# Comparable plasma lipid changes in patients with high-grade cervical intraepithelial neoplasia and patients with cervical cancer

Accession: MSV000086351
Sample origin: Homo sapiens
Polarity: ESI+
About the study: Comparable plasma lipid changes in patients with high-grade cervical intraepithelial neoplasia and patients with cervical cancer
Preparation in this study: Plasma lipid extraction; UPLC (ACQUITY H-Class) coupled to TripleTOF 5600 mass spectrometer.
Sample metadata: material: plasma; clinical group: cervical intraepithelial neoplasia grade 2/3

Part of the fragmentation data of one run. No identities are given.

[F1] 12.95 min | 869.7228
Peak m/z     I
869.7303     100
869.7136     96
811.6852     63
811.6771     63
811.6691     89
811.6610     68
811.6449     78
811.6368     100

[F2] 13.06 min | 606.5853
Peak m/z     I
606.5909     60
606.5804     100
589.5704     18
589.5533     15
571.5688     12
571.5621     21
571.5553     21
571.5486     30
571.5418     27
571.5350     27
347.3388     18
347.3256     9
346.3336     9
300.2666     15
299.2563     18

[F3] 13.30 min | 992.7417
Peak m/z     I
993.1398     7
992.7703     43
992.7570     71
992.7480     64
992.7391     100
992.7258     64
992.7169     86
992.7080     43
992.6946     47
992.6857     34
992.6724     23
992.6501     15
992.6368     23
992.5789     12
992.5344     12
992.5077     12

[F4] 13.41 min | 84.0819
Peak m/z     I
84.1085      5
84.0799      100
84.0774      43
84.0657      19
84.0372      5
83.9945      5

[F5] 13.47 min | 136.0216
Peak m/z     I
136.0213     100
118.0627     5
109.0548     5
109.0135     5
108.0920     5
108.0802     9
95.0553      5
93.0561      5
79.0000      5
74.0724      5
74.0664      5
53.0423      5

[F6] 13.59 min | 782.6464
Peak m/z     I
782.6525     100
782.6445     88
764.6539     55
764.6382     49
764.6187     25
620.5803     19
602.5896     12

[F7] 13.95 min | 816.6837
Peak m/z     I
816.6885     100
816.6805     94
814.0621     6
184.0705     9

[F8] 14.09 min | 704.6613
Peak m/z     I
704.6615     100
59.0646      8
58.8877      4

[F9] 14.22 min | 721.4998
Peak m/z     I
721.5040     73
721.4926     100
59.0679      5
59.0592      2

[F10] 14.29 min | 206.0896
Peak m/z     I
206.0883     20
150.0265     85
150.0230     100
149.0296     25
149.0227     60
149.0192     55
146.9190     20
146.9139     25
146.9105     10
57.0704      5

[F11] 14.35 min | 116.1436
Peak m/z     I
116.1426     100
74.0993      15
72.0834      1

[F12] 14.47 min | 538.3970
Peak m/z     I
538.4012     100
538.3913     82
521.1337     30
505.0934     17
283.0452     17
281.0544     13

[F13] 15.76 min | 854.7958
Peak m/z     I
854.8304     38
854.8221     56
854.8097     73
854.7973     73
854.7891     60
854.7725     100
854.7601     46
854.7519     49
854.7437     32
854.7147     53
854.7064     61
854.6899     41
854.5825     20

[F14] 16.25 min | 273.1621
Peak m/z     I
273.1642     100
215.0187     14
215.0001     18
214.9959     32
214.9918     9

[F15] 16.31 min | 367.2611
Peak m/z     I
367.2658     95
367.2604     78
89.1214      33
89.1188      50
89.1134      33
88.1146      55
88.1119      100
59.0610      11

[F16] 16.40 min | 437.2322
Peak m/z     I
437.2378     100
437.2289     48
377.1964     12
377.1168     12
181.0256     24

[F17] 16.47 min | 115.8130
Peak m/z     I
74.0980      100
72.0845      5

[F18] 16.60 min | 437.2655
Peak m/z     I
437.2676     100
437.2617     84
379.2052     12
377.1911     16
377.1198     16
181.0180     16

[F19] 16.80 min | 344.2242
Peak m/z     I
344.2233     100
327.2138     31
327.1985     66
327.1934     56
327.0835     26
327.0784     31
327.0732     26
327.0094     17
284.9216     9

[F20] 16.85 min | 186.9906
Peak m/z     I
186.9940     89
186.9901     72
169.9691     55
169.9654     100
145.0961     22
127.9536     28
104.9933     33
104.9904     22
104.9875     11
88.0181      11

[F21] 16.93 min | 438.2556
Peak m/z     I
438.2612     89
438.2523     100
421.3491     32

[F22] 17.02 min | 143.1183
Peak m/z     I
143.1181     100
101.1049     14
101.1020     9
84.0835      32
84.0758      9
84.0032      9

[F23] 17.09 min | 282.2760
Peak m/z     I
282.2787     100
265.2503     9
265.1652     9
264.1194     9
247.2431     13
208.1039     9
208.0855     9
151.0288     9
150.0320     9

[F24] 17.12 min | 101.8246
Peak m/z     I
74.0993      39
60.0840      100
60.0468      92
58.0696      18

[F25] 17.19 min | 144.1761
Peak m/z     I
144.1798     76
144.1730     100
102.0975     29
102.0947     29
102.0904     59
60.0478      29
59.0599      11

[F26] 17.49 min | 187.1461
Peak m/z     I
169.9670     100
169.9633     59
145.0959     24
127.9566     41
105.0294     24
105.0033     18
104.9932     53
104.9903     24
104.9859     11
88.0219      11

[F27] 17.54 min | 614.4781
Peak m/z     I
614.4827     82
614.4758     100
597.4444     36
579.5294     18
59.0653      18

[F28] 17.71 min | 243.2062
Peak m/z     I
243.2073     16
187.1465     12
184.9937     16
184.9898     16
183.0215     100
183.0158     48
165.9935     16
141.9965     28
141.9898     12
124.9681     16
113.0571     12

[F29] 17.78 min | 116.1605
Peak m/z     I
74.0982      100
72.0834      6

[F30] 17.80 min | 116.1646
Peak m/z     I
88.1135      3
74.0993      100
72.0833      5

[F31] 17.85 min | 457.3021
Peak m/z     I
457.2988     100
375.0046     18
374.9663     9

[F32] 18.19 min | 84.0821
Peak m/z     I
84.0849      57
84.0810      100
55.0427      5

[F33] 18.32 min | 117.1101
Peak m/z     I
98.9812      39
75.1062      39
75.1000      39
74.8933      20
74.1030      100
74.0994      80
74.0945      20
73.0849      20
72.0498      20
59.0721      39
59.0656      39
59.0612      39
54.9894      20

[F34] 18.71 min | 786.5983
Peak m/z     I
786.6064     100
786.5906     71
784.1198     6
768.7933     3
755.6906     6
755.3256     6
724.8885     6
724.8276     6
724.7896     6
662.8550     6
662.7932     6
662.7314     6

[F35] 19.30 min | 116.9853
Peak m/z     I
116.9861     24
98.9769      100
98.9741      49
75.1000      49
74.0957      49
73.0848      24
72.0426      49
59.0612      76
54.9904      24
54.9851      24
